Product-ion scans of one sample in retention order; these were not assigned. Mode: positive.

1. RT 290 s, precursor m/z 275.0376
strong (>30%): 158.9750 160.9735
medium (5-30%): 102.0914 122.9984 124.9971 126.0015 126.0484 128.0602 129.0683 130.0706 131.0746 132.9587 137.0147 143.0840 147.0662 157.0041 158.9304 159.9797 162.0203 179.0289 192.9673 203.0876

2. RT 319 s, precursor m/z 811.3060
strong (>30%): 425.1357 426.1407
medium (5-30%): 86.0946 144.0629 154.8866 184.1263 206.9329 305.2017 385.0206 400.2960 427.1320 430.1454 455.1834 493.1035 498.2019 532.8295 534.7310 545.3138 553.0054 623.9689 656.8517 769.1979

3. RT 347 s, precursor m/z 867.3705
strong (>30%): 453.1665 454.1721
medium (5-30%): 437.1946 438.1794 455.1693 603.5586
weak (<5%): 158.9378 204.0887 214.1176 248.1242 276.0885 337.1411 341.2122 383.6955 422.0778 453.0737 603.0187 604.5134 604.5623 610.9381 784.9744 817.4172

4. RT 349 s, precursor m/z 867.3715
strong (>30%): 453.1671
medium (5-30%): 437.1953 454.1704 455.1680
weak (<5%): 120.0835 140.9564 193.0803 194.9993 268.1397 329.3318 436.0736 438.1853 451.1334 452.0797 452.3418 452.7140 453.2410 456.1628 553.2530 561.1221 603.5537 687.1924

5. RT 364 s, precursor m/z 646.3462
strong (>30%): 315.1038 353.2281 475.2126 499.2845 646.3473
medium (5-30%): 124.0431 183.0993 211.1293 217.1387 313.2709 317.1093 329.1609 333.1171 343.1260 354.2329 355.2415 426.8982 476.2258 499.4135 500.2840 503.2420 531.4029

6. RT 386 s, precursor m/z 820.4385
strong (>30%): 184.0717 381.2578 461.1591 820.4321
medium (5-30%): 111.0367 137.0633 154.1301 216.2637 275.1072 293.1196 315.0985 342.1012 382.2589 382.3529 464.1759 476.2585 498.2527 504.2586 527.3149 528.3372 649.2935 667.3267

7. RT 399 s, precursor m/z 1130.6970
strong (>30%): 480.3082 482.3557
medium (5-30%): 130.0863 182.9789 219.0146 339.2883 340.2918 462.2965 463.2987 481.3102 482.3057 483.3576 668.4008
weak (<5%): 104.1058 159.0932 400.9244 484.3626 486.0348 492.2516 695.5187 707.3172 937.4726

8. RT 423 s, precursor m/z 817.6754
strong (>30%): 184.0718
medium (5-30%): 139.0605 180.1449 185.0782 244.1290 317.1306 477.2430 491.2949 546.3611 633.5872 634.5865 669.2232 817.6674
weak (<5%): 104.1079 149.0588 265.2568 465.2260 537.2158 538.2621 543.1898 568.4351 803.0782

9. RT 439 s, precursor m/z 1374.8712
strong (>30%): 293.1231 387.3109 388.3106
medium (5-30%): 153.1248 171.1379 189.1487 199.1697 275.1068 294.1201 369.2970 533.3658 534.3746 679.4249 696.4523 697.4526 701.4081 702.4139
weak (<5%): 111.0449 147.0651 370.2971 389.3130 497.3490

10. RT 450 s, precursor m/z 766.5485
strong (>30%): 184.0742 351.2526 507.4084 577.5156 607.4926 627.5323 628.5276
medium (5-30%): 95.0840 133.1240 164.0040 175.1953 241.2058 265.2493 309.2329 410.1962 578.5280 579.5236 590.4845 591.3500 625.4932 625.5289 630.4128

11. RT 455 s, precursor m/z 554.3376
strong (>30%): 81.0698 107.0841 133.0849 212.1286 357.1852 367.2215 382.3370 407.2773 408.2817 472.5609
medium (5-30%): 112.1245 153.1224 169.0430 173.0259 184.0653 184.0857 185.1364 199.0059 293.2456 345.2448 350.8671 369.3317

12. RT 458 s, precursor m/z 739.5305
strong (>30%): 381.2599
medium (5-30%): 120.1202 120.9641 164.0049 183.1294 184.0714 211.1326 233.1116 375.9160 382.2650 415.2155 440.1928 442.1511 497.3145 577.5197 599.5009 599.5914 600.5133 601.5165 603.5383 697.4800
weak (<5%): 369.3846

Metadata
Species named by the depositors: Homo sapiens
Acquired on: maXis
Preparation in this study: Sputum-derived communities cultured in tubes, sectioned by depth, extracted with solvent; LC-MS/MS on a Bruker maXis.
Treatment: untreated
Material: sputum culture section
Study: 3D WinCF Tubes
Accession: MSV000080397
